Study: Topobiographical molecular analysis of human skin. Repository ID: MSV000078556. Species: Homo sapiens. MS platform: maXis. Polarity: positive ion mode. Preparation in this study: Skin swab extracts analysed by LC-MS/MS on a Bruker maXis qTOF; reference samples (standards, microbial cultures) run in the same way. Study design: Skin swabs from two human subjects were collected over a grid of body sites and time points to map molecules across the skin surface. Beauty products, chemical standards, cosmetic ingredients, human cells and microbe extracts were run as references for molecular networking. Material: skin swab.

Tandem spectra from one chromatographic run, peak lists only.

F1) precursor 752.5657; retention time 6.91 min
133.087,20% 179.095,22% 187.092,16% 221.139,16% 236.224,16% 255.234,37% 273.174,17% 283.265,21% 284.268,34% 309.283,25% 350.874,15% 419.235,18% 555.366,15% 613.354,16% 622.867,15% 633.724,20% 633.761,15% 637.345,15% 697.895,16% 714.102,17% 732.549,24% 741.958,26% 743.833,15% 748.568,100% 749.482,16% 749.573,47% 750.475,37% 750.566,22%.

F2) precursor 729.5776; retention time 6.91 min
99.044,7% 117.092,15% 133.085,22% 134.091,7% 161.116,6% 177.111,7% 221.139,17% 251.166,6% 255.231,100% 256.233,21% 265.164,22% 271.264,16% 272.267,13% 273.276,6% 283.261,15% 309.191,13% 309.282,9% 315.286,23% 329.203,5% 353.217,6% 371.234,9% 415.244,9% 441.275,10% 451.779,6% 707.730,6% 713.509,19% 714.499,9% 726.457,6%.

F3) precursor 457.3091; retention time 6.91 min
133.083,5% 135.113,6% 137.133,5% 146.114,7% 161.161,5% 175.097,5% 177.110,7% 203.986,5% 211.167,6% 227.197,5% 228.200,10% 233.145,5% 255.235,5% 258.159,6% 267.229,6% 269.163,5% 282.252,6% 287.185,6% 299.255,7% 377.326,26% 378.331,13% 383.181,7% 392.200,8% 395.175,13% 413.189,5% 413.269,5% 455.185,9% 457.314,100%.

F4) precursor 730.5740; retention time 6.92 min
95.086,4% 133.085,38% 134.087,5% 161.119,6% 175.096,5% 177.113,23% 219.120,5% 221.138,16% 223.157,5% 227.236,8% 255.232,100% 256.238,17% 265.165,9% 271.266,12% 272.270,5% 283.263,10% 309.194,6% 309.278,6% 315.290,12% 316.294,8% 353.221,11% 387.310,8% 398.246,6% 547.331,10% 641.489,4% 713.505,19% 714.503,10% 728.459,7%.

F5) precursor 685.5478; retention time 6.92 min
133.086,51% 162.124,7% 177.113,23% 181.197,10% 183.209,7% 205.029,8% 221.139,25% 227.238,14% 255.232,100% 256.235,38% 265.162,22% 271.261,25% 272.268,14% 273.131,8% 283.265,16% 309.276,20% 310.200,12% 315.291,11% 353.212,9% 397.245,7% 459.279,10% 503.310,12% 535.416,7% 553.422,7% 669.478,10% 670.482,11% 675.426,10% 683.470,10%.

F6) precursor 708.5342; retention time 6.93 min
125.025,15% 126.132,14% 133.083,21% 177.112,13% 222.141,13% 233.067,14% 255.240,21% 277.105,15% 283.263,25% 284.273,14% 309.275,15% 310.287,19% 347.097,13% 365.134,52% 383.172,28% 383.188,22% 393.209,15% 466.381,16% 517.231,13% 645.376,13% 679.281,13% 688.515,26% 689.543,13% 704.548,100% 705.552,31% 706.092,15% 706.447,25% 706.547,33%.

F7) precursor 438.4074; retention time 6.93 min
133.086,21% 177.110,12% 183.209,11% 195.123,7% 227.199,10% 227.238,6% 228.204,6% 239.149,90% 240.150,18% 253.168,6% 271.265,5% 389.723,4% 421.354,100% 422.355,33% 423.353,8%.

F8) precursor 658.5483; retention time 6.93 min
117.092,5% 127.150,7% 133.088,18% 173.154,11% 177.112,13% 221.138,11% 227.240,5% 231.198,5% 265.165,10% 266.173,5% 271.266,12% 272.268,5% 309.185,4% 309.279,23% 310.195,7% 310.280,6% 315.288,7% 327.191,5% 359.315,6% 397.239,6% 459.281,19% 598.448,5% 641.483,100% 642.486,36% 643.492,9% 655.307,8% 656.077,7% 656.413,5%.

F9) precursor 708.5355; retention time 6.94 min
120.088,29% 155.074,40% 155.128,29% 175.129,32% 184.075,35% 283.262,41% 309.280,63% 350.755,32% 356.025,32% 365.136,100% 366.137,60% 367.169,43% 481.274,35% 501.353,31% 521.376,47% 605.357,43% 612.688,31% 637.335,31% 661.460,31% 687.393,32% 687.507,44% 689.527,44% 690.535,31% 699.950,56% 704.547,79% 705.546,54% 706.512,47% 706.952,32%.

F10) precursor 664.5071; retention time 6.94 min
107.086,12% 133.086,22% 166.090,13% 171.063,19% 175.101,14% 177.112,24% 240.124,13% 255.230,12% 261.135,12% 272.266,13% 283.262,28% 292.286,14% 309.281,100% 325.196,13% 362.726,16% 450.778,15% 459.281,17% 477.654,15% 514.765,13% 557.711,14% 617.752,14% 644.501,43% 647.337,13% 656.373,15% 660.520,16% 661.271,16% 661.514,45% 662.520,15%.

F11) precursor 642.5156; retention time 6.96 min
131.071,5% 133.086,15% 177.111,8% 178.115,4% 221.137,11% 255.232,100% 256.234,27% 271.265,8% 309.279,4% 315.286,6% 459.276,5% 625.454,27% 626.454,8%.

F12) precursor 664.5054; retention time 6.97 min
95.086,43% 133.089,47% 143.099,43% 153.129,43% 159.113,38% 168.102,53% 237.145,43% 283.260,66% 284.263,45% 306.155,53% 309.281,64% 321.225,59% 336.079,42% 345.251,40% 365.130,60% 432.268,40% 438.794,45% 443.332,85% 444.342,40% 576.597,40% 583.248,45% 587.350,40% 631.401,43% 644.504,43% 657.738,40% 658.727,40% 660.522,85% 661.524,100%.

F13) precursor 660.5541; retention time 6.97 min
133.085,5% 177.114,5% 221.139,5% 459.282,4% 641.486,26% 642.489,9% 658.511,100%.

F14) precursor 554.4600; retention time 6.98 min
127.148,6% 133.086,21% 177.111,12% 183.207,5% 221.138,10% 255.231,100% 256.237,18% 265.169,6% 271.264,13% 272.267,4% 282.123,4% 309.280,5% 315.290,5% 328.210,5% 353.215,5% 371.230,14% 372.235,4% 387.310,5% 537.400,26% 538.408,12% 551.363,4% 552.409,4%.

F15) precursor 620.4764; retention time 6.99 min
105.034,22% 117.090,19% 125.096,18% 133.088,17% 144.107,20% 163.077,100% 189.044,30% 195.112,16% 209.011,18% 221.120,34% 226.033,20% 227.155,15% 249.182,15% 249.945,15% 276.149,17% 283.134,20% 283.194,16% 284.840,20% 309.279,62% 342.766,18% 369.135,30% 393.203,25% 414.316,16% 433.318,17% 480.261,17% 547.304,20% 600.471,28% 610.303,19%.

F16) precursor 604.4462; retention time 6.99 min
105.032,27% 105.065,22% 163.075,79% 179.097,32% 194.155,22% 200.973,24% 221.116,36% 223.143,24% 232.126,28% 257.246,29% 258.245,22% 267.096,24% 293.842,23% 298.735,23% 309.278,100% 311.325,26% 339.180,24% 350.185,22% 355.219,22% 375.203,24% 377.203,36% 465.789,28% 487.235,23% 545.301,37% 548.169,26% 584.377,26% 597.367,24% 599.361,23%.

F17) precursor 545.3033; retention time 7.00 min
107.008,46% 119.008,48% 142.937,98% 143.082,38% 144.936,42% 177.113,38% 195.062,38% 199.095,40% 208.038,48% 238.957,56% 241.126,50% 267.880,42% 273.174,44% 281.250,70% 283.231,42% 298.234,46% 309.273,92% 316.273,58% 317.176,50% 377.263,76% 422.294,78% 425.316,42% 441.322,100% 445.038,52% 466.410,48% 507.372,40% 542.260,66% 543.427,40%.

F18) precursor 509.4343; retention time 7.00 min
131.065,4% 133.087,17% 177.111,8% 178.115,4% 183.210,5% 221.138,12% 227.239,6% 255.231,100% 256.235,16% 271.260,10% 272.262,5% 313.254,4% 327.202,18% 328.203,5% 421.352,7% 493.373,21% 494.376,13%.

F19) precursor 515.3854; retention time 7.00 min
99.046,28% 105.041,26% 163.095,27% 185.128,20% 199.120,21% 217.134,22% 217.955,20% 227.200,20% 233.175,34% 239.148,20% 255.235,48% 256.234,62% 257.233,27% 265.250,23% 275.208,20% 327.232,20% 370.189,20% 373.244,22% 378.196,24% 383.142,21% 397.268,34% 415.798,21% 421.355,100% 429.276,20% 438.386,59% 455.331,23% 486.314,20% 513.348,63%.

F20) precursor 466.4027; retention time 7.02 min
111.120,4% 133.086,33% 177.112,15% 183.210,4% 192.940,4% 195.123,5% 209.043,4% 221.135,11% 222.146,4% 227.236,6% 239.147,5% 255.232,100% 256.235,28% 257.239,7% 271.261,9% 283.174,16% 315.283,5% 387.309,6% 421.346,12% 433.334,5% 449.349,18% 450.357,4% 451.373,4%.

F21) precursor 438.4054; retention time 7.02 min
133.087,13% 135.102,5% 151.097,6% 177.113,8% 183.208,8% 221.137,6% 227.240,5% 239.149,72% 240.148,8% 241.152,6% 271.264,4% 272.264,6% 334.306,5% 377.329,5% 421.352,100% 422.353,24% 423.355,11%.

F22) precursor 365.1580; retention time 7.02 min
151.096,36% 155.173,26% 158.034,31% 227.199,100% 228.203,27% 241.886,25% 243.098,41% 251.053,26% 285.142,28% 307.113,32% 325.203,25%.

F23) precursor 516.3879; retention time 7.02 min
163.146,40% 177.092,100% 178.048,65% 193.150,48% 205.029,44% 210.119,42% 230.149,42% 239.151,85% 281.249,83% 353.224,40% 374.266,40% 377.196,33% 403.709,50% 407.264,48% 419.239,48% 421.338,33% 439.161,40% 451.266,35% 457.174,44% 474.094,65% 497.354,42% 513.344,56% 514.362,90%.

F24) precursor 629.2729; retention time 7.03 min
107.040,62% 125.063,49% 133.094,47% 142.944,49% 166.090,53% 177.110,100% 199.210,57% 212.130,51% 221.139,47% 243.156,51% 261.103,77% 295.692,47% 296.195,49% 305.151,47% 307.949,51% 309.277,85% 320.235,47% 361.220,53% 428.272,53% 444.355,47% 453.297,47% 514.661,49% 525.329,51% 615.438,55% 622.938,98% 623.383,49% 623.954,57% 626.360,47%.

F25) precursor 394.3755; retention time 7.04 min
117.088,5% 120.088,4% 125.128,4% 133.085,9% 159.115,6% 177.112,13% 183.210,7% 195.123,52% 196.125,7% 237.129,5% 271.265,8% 276.100,5% 296.266,4% 333.302,8% 377.326,100% 378.330,32%.

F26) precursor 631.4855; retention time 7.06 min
133.086,19% 155.096,12% 174.093,12% 177.115,13% 195.128,12% 223.142,14% 261.112,29% 261.164,12% 262.119,19% 276.152,12% 301.138,11% 311.291,20% 323.134,12% 330.249,11% 360.242,11% 409.125,20% 443.316,12% 496.357,12% 513.372,16% 515.365,11% 543.807,12% 545.361,14% 592.885,11% 620.042,14% 623.993,14% 625.405,12% 628.347,14% 629.233,100%.

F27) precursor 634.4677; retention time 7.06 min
102.064,17% 133.087,13% 144.078,13% 177.110,12% 195.145,18% 210.116,13% 262.934,12% 263.114,11% 265.163,11% 280.964,13% 283.117,12% 306.924,13% 309.283,13% 317.172,11% 344.191,14% 351.201,13% 358.249,12% 389.236,13% 428.782,14% 488.341,14% 524.823,12% 619.413,12% 623.438,13% 623.919,12% 626.384,14% 631.450,100% 631.952,55% 632.458,78%.

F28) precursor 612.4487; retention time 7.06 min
121.062,7% 133.084,25% 146.097,7% 177.111,11% 191.147,7% 199.170,7% 237.144,7% 265.162,8% 285.281,9% 289.159,10% 337.109,10% 395.358,10% 415.830,7% 520.428,7% 531.387,70% 532.386,35% 533.386,8% 600.918,24% 601.418,11% 601.926,16% 603.409,11% 609.436,97% 609.713,8% 609.937,100% 610.126,9% 610.329,10% 610.438,32% 610.945,13%.

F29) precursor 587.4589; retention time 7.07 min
102.066,22% 111.116,13% 115.076,13% 133.084,33% 177.113,23% 221.135,15% 265.166,23% 298.165,13% 309.278,12% 316.291,13% 337.201,13% 428.263,12% 437.829,13% 509.404,51% 534.899,14% 575.381,14% 578.910,100% 579.412,55% 579.912,18% 580.322,14% 580.417,17% 581.390,35% 581.889,31% 582.393,12% 584.384,20% 584.480,15% 585.284,15% 585.385,15%.

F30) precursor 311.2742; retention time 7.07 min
177.129,50% 255.206,57% 308.944,47% 309.139,47% 309.186,100%.

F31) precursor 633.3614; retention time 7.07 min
106.053,41% 133.087,74% 144.107,33% 151.033,29% 159.123,32% 160.126,39% 206.061,32% 221.139,35% 240.996,30% 242.149,33% 265.250,30% 276.923,38% 285.178,33% 285.283,30% 287.146,32% 289.208,42% 315.309,30% 337.277,30% 339.171,30% 341.725,33% 374.263,38% 377.249,33% 421.285,51% 451.115,33% 513.376,100% 514.388,30% 571.329,39% 631.446,52%.

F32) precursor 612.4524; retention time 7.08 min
102.065,9% 139.108,8% 144.030,7% 170.173,7% 177.113,7% 213.226,7% 238.107,7% 241.138,7% 249.188,7% 261.122,7% 337.115,9% 383.192,7% 403.210,8% 416.459,7% 464.853,7% 531.390,100% 532.122,7% 532.387,26% 533.398,7% 569.079,8% 587.370,7% 601.925,13% 602.904,7% 609.432,23% 609.938,31% 610.392,13% 610.442,36% 610.952,7%.

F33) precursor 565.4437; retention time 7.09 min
102.064,10% 117.090,14% 120.080,10% 125.132,9% 131.074,26% 133.085,33% 146.097,13% 155.101,11% 177.111,30% 221.136,11% 223.095,10% 285.278,10% 297.170,11% 311.264,9% 327.761,9% 330.325,11% 331.168,10% 339.725,9% 362.230,10% 384.232,10% 413.278,12% 416.321,11% 556.896,100% 557.400,81% 557.903,36% 558.394,37% 559.381,33% 559.871,17%.

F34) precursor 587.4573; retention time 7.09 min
89.060,17% 111.070,17% 124.081,17% 133.089,37% 155.106,21% 210.113,24% 221.142,24% 239.810,16% 251.223,16% 309.284,17% 333.192,19% 339.219,17% 365.132,19% 381.264,18% 479.237,20% 514.404,17% 545.849,17% 576.836,19% 578.912,100% 579.307,17% 579.405,55% 579.920,18% 580.423,20% 581.397,29% 584.393,20% 584.428,22% 584.489,24% 585.910,17%.

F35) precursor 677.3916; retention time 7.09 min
169.098,17% 191.130,18% 221.110,15% 221.190,16% 228.136,14% 240.099,15% 258.012,16% 262.840,16% 294.295,15% 309.186,18% 309.285,20% 337.107,45% 338.112,34% 344.889,16% 365.135,60% 386.820,16% 415.231,26% 421.293,27% 557.406,100% 558.410,35% 573.395,15% 575.409,15% 609.871,15% 658.742,17% 666.937,15% 668.453,16% 674.542,18% 674.986,16%.

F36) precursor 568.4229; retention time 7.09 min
97.101,7% 102.066,5% 107.084,5% 133.086,23% 177.112,10% 208.121,5% 237.145,5% 285.274,7% 311.294,7% 331.222,6% 331.247,5% 333.189,8% 351.265,5% 393.232,5% 450.280,6% 461.268,5% 485.394,5% 556.898,43% 557.400,20% 557.899,17% 559.376,10% 560.366,5% 565.220,5% 565.410,83% 565.913,100% 566.414,55% 566.790,6% 566.914,7%.

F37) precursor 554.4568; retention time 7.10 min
117.090,9% 118.941,7% 133.086,15% 161.113,7% 177.111,11% 219.130,7% 221.136,14% 227.200,100% 228.206,10% 243.150,10% 257.243,8% 265.165,10% 274.187,7% 284.144,7% 285.281,15% 287.176,8% 310.204,9% 312.298,8% 326.873,10% 349.769,9% 355.162,8% 422.788,7% 510.309,7% 523.335,7% 523.826,7% 545.357,9% 545.858,11% 547.327,9%.

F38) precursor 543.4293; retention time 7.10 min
127.150,19% 133.085,51% 141.113,12% 142.118,13% 144.068,11% 241.246,11% 265.169,30% 295.688,11% 310.202,13% 330.311,12% 333.187,16% 337.219,11% 377.208,17% 405.309,11% 428.255,11% 485.481,11% 509.393,13% 525.370,19% 534.883,100% 535.386,97% 535.889,22% 536.388,22% 537.362,38% 537.871,21% 538.859,14%.

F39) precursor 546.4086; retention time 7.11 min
133.086,14% 177.111,4% 221.136,6% 243.151,4% 254.146,5% 285.280,10% 428.262,5% 436.776,7% 534.884,42% 535.387,27% 535.885,25% 537.364,22% 537.862,31% 538.361,8% 543.400,71% 543.898,100% 544.402,34% 544.905,12%.

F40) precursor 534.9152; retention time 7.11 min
102.069,55% 117.092,48% 124.084,45% 133.086,100% 155.175,41% 177.108,41% 204.161,39% 207.084,39% 221.136,75% 227.203,80% 230.152,39% 274.187,50% 306.259,43% 309.180,38% 327.764,55% 329.313,39% 330.737,38% 339.716,46% 349.181,38% 370.311,45% 436.787,73% 494.830,48% 515.834,43% 523.346,62% 524.358,48% 526.379,98% 532.361,41% 533.378,95%.

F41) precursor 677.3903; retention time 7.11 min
99.080,32% 123.087,31% 139.051,29% 140.052,26% 170.090,29% 199.123,34% 207.052,26% 228.211,29% 243.122,51% 265.185,27% 267.206,30% 271.179,36% 337.104,39% 365.136,88% 369.952,34% 410.972,26% 415.251,40% 421.277,26% 487.024,26% 528.347,27% 557.403,100% 558.406,43% 575.728,26% 577.411,29% 597.466,26% 598.452,56% 621.468,32% 629.389,31%.

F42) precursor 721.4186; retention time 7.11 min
133.087,33% 173.121,13% 195.055,13% 204.912,16% 227.029,13% 239.105,16% 243.118,12% 249.163,19% 280.268,14% 296.198,12% 309.277,12% 351.209,13% 353.142,14% 358.242,16% 364.265,13% 425.323,12% 545.900,14% 601.428,100% 602.431,29% 604.428,15% 641.484,23% 642.497,23% 643.321,12% 646.952,12% 670.278,13% 691.177,14% 710.971,15% 718.432,16%.

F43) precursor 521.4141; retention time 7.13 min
89.059,5% 133.086,33% 175.096,5% 177.113,7% 221.135,6% 241.253,4% 274.177,5% 285.281,6% 296.191,6% 329.305,6% 349.779,6% 377.219,5% 406.248,4% 414.766,5% 415.266,6% 415.752,5% 417.239,5% 417.738,5% 473.320,4% 491.353,5% 504.358,7% 512.872,100% 513.374,68% 513.875,22% 514.377,8% 515.349,20% 515.851,18%.

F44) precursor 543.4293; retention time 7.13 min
133.087,49% 160.990,29% 222.140,27% 231.130,29% 232.126,27% 262.129,27% 307.263,38% 333.215,27% 339.717,26% 422.257,27% 437.272,29% 440.800,27% 492.356,30% 492.854,30% 495.349,32% 495.834,26% 497.308,29% 497.834,31% 524.851,26% 527.348,26% 530.514,27% 534.884,100% 535.388,50% 537.360,55% 538.368,27% 540.411,27% 540.810,31% 541.364,37%.

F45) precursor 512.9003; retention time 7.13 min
102.069,4% 124.082,4% 133.085,15% 181.953,4% 194.019,4% 197.223,5% 210.116,4% 219.107,5% 227.200,100% 228.206,9% 246.153,5% 265.170,6% 285.279,5% 306.145,5% 406.247,7% 406.745,5% 414.763,7% 415.258,5% 417.240,7% 491.872,5% 501.324,7% 504.327,5% 505.356,4% 509.833,11% 510.336,7% 510.400,79% 510.838,7% 511.337,6%.

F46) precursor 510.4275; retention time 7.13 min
117.090,6% 133.086,18% 141.163,5% 144.076,4% 177.113,11% 199.119,5% 221.138,14% 227.200,100% 228.203,15% 229.204,6% 243.149,4% 246.862,5% 265.166,5% 274.175,4% 299.317,4% 309.192,5% 338.224,4% 362.230,5% 371.732,5% 472.842,4% 486.812,4% 493.371,14% 501.812,7%.

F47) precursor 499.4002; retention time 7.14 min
133.086,9% 177.114,5% 384.235,6% 384.738,5% 392.752,6% 395.225,8% 490.859,100% 491.361,67% 491.862,16% 493.336,27% 493.837,16% 494.339,8% 497.361,4%.

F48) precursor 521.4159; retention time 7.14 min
99.056,10% 133.085,16% 177.110,15% 287.682,12% 295.689,10% 318.201,17% 329.300,10% 373.333,10% 377.209,9% 397.240,10% 406.243,12% 415.256,10% 437.883,10% 446.861,10% 452.464,10% 470.363,11% 470.851,10% 475.289,11% 479.211,11% 490.852,10% 508.837,10% 512.873,100% 513.370,39% 513.871,28% 514.379,13% 515.349,23% 515.843,25% 519.359,15%.

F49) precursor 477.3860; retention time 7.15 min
117.088,6% 124.080,6% 133.085,20% 177.112,7% 197.226,5% 221.136,11% 232.135,4% 254.143,4% 265.175,5% 285.275,8% 329.311,4% 333.186,5% 362.221,9% 362.720,6% 370.735,12% 371.238,7% 373.214,12% 460.334,10% 468.384,5% 468.846,100% 469.346,48% 469.851,19% 470.342,6% 471.324,37% 471.823,22% 472.329,11%.

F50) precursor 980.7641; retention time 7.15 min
197.220,39% 204.003,41% 219.122,53% 240.115,41% 245.085,39% 273.832,47% 311.234,39% 313.005,41% 329.300,39% 343.838,43% 500.379,41% 512.337,39% 528.304,39% 617.046,43% 810.454,43% 879.627,33% 881.663,49% 883.600,100% 884.605,47% 900.020,41% 902.701,43% 937.295,47% 963.699,45% 964.580,27% 964.703,27% 965.688,31%.

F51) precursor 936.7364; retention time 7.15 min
89.066,41% 117.088,61% 133.083,56% 190.112,41% 226.128,30% 249.182,37% 265.163,30% 285.275,33% 309.190,30% 357.204,36% 393.252,33% 445.336,30% 457.157,30% 503.363,30% 513.152,31% 611.330,39% 620.686,30% 685.232,39% 796.501,33% 805.408,31% 835.633,34% 839.571,100% 840.561,78% 882.121,39% 919.650,87% 920.656,91% 921.671,50% 933.628,37%.
